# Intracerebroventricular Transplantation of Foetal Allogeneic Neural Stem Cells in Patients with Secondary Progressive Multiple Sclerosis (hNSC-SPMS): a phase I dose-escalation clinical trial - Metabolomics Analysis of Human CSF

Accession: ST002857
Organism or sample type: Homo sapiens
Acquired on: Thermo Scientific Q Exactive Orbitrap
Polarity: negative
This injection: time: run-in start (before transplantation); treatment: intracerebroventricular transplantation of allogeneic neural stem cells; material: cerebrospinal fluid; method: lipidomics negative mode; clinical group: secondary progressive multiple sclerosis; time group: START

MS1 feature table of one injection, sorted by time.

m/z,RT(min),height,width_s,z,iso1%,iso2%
564.8969,0.27,3.0e5,10,-,-,-
736.7764,0.27,2.8e5,6,-,-,-
714.7289,0.27,2.8e5,6,-,-,-
634.7228,0.27,2.8e5,8,-,-,-
652.7758,0.27,2.7e5,8,-,-,-
760.8207,0.27,2.6e5,7,-,-,-
738.7735,0.27,2.5e5,6,-,-,-
576.7640,0.27,2.4e5,8,-,-,-
628.7315,0.27,2.4e5,8,-,-,-
596.7310,0.27,2.3e5,7,-,-,-
712.7319,0.27,2.3e5,6,-,-,-
574.6832,0.27,2.3e5,6,-,-,-
518.8052,0.27,2.1e5,9,-,-,-
600.8096,0.27,2.1e5,7,-,-,-
344.9037,0.27,2.0e5,6,-,-,-
572.6861,0.27,2.0e5,6,-,-,-
658.7679,0.27,2.0e5,6,-,-,-
598.7279,0.27,1.9e5,6,-,-,-
392.9930,0.27,1.9e5,9,-,-,-
424.9345,0.27,1.8e5,7,-,-,-
217.0478,0.27,1.8e5,9,-,-,-
762.8179,0.27,1.8e5,7,-,-,-
646.9005,0.27,1.7e5,7,-,-,-
356.8828,0.27,1.7e5,7,-,-,-
448.7558,0.27,1.7e5,6,-,-,-
472.7999,0.27,1.6e5,6,-,-,-
324.9221,0.27,1.6e5,9,-,-,-
734.7787,0.27,1.5e5,6,-,-,-
514.7274,0.27,1.4e5,5,-,-,-
710.7347,0.27,1.4e5,5,-,-,-
370.9451,0.27,1.4e5,6,-,-,-
302.8746,0.27,1.4e5,6,-,-,-
300.8775,0.27,1.4e5,6,-,-,-
794.7353,0.27,1.3e5,5,-,-,-
484.6670,0.27,1.2e5,5,-,-,-
530.7587,0.27,1.2e5,6,-,-,-
716.7265,0.27,1.2e5,5,-,-,-
654.6907,0.27,1.2e5,5,-,-,-
320.8843,0.27,1.1e5,5,-,-,-
474.7973,0.27,1.1e5,6,-,-,-
508.7113,0.27,1.1e5,6,-,-,-
636.7205,0.27,1.1e5,6,-,-,-
630.6454,0.27,1.1e5,6,-,-,-
474.9961,0.27,1.1e5,9,-,-,-
436.8016,0.27,1.1e5,6,-,-,-
714.6464,0.27,1.1e5,5,-,-,-
502.9442,0.29,1.3e6,11,1,11,64
198.9751,0.29,1.2e6,11,-,-,-
269.0883,0.29,9.8e5,5,-,-,-
584.9473,0.29,9.2e5,10,1,17,69
560.9027,0.29,9.1e5,10,1,13,93
179.0555,0.29,8.5e5,8,-,-,-
296.9270,0.29,6.4e5,10,-,-,-
644.9031,0.29,5.1e5,10,-,-,-
642.9062,0.29,5.1e5,10,-,-,-
274.8798,0.29,4.7e5,9,-,-,-
272.8827,0.29,4.3e5,9,-,-,-
298.9241,0.29,4.3e5,9,-,-,-
200.9722,0.29,4.0e5,11,-,-,-
702.8620,0.29,3.7e5,10,-,-,-
342.9315,0.29,3.6e5,10,-,-,-
378.9303,0.29,3.5e5,10,-,-,-
726.9067,0.29,3.1e5,9,-,-,-
620.7755,0.29,2.7e5,9,-,-,-
201.0379,0.29,2.5e5,6,-,-,-
562.8165,0.29,2.4e5,9,-,-,-
438.8860,0.29,2.3e5,9,-,-,-
520.8891,0.29,2.2e5,8,-,-,-
496.8447,0.29,2.1e5,7,-,-,-
260.9286,0.29,2.1e5,10,-,-,-
518.8921,0.29,2.0e5,8,-,-,-
784.8653,0.29,2.0e5,9,-,-,-
436.8888,0.29,2.0e5,9,-,-,-
348.9665,0.29,1.9e5,11,-,-,-
702.7790,0.29,1.9e5,8,-,-,-
704.8591,0.29,1.8e5,7,-,-,-
494.8474,0.29,1.8e5,7,-,-,-
758.8237,0.29,1.8e5,7,-,-,-
538.7721,0.29,1.8e5,9,-,-,-
678.7345,0.29,1.7e5,6,-,-,-
622.7721,0.29,1.7e5,9,-,-,-
782.8678,0.29,1.6e5,9,-,-,-
618.7783,0.29,1.6e5,8,-,-,-
354.8859,0.29,1.4e5,9,-,-,-
784.7832,0.29,1.4e5,5,-,-,-
542.8515,0.29,1.4e5,10,-,-,-
682.8127,0.29,1.4e5,9,-,-,-
414.8414,0.29,1.4e5,7,-,-,-
480.8136,0.29,1.4e5,8,-,-,-
594.7337,0.29,1.3e5,6,-,-,-
506.9377,0.29,1.3e5,9,-,-,-
276.8765,0.29,1.2e5,9,-,-,-
680.7320,0.29,1.2e5,5,-,-,-
760.7389,0.29,1.2e5,6,-,-,-
239.0772,0.29,1.2e5,10,-,-,-
126.9039,0.29,1.2e5,8,-,-,-
326.9191,0.29,1.1e5,9,-,-,-
536.7750,0.29,1.1e5,6,-,-,-
564.8139,0.29,1.1e5,8,-,-,-
786.8626,0.29,1.1e5,6,-,-,-
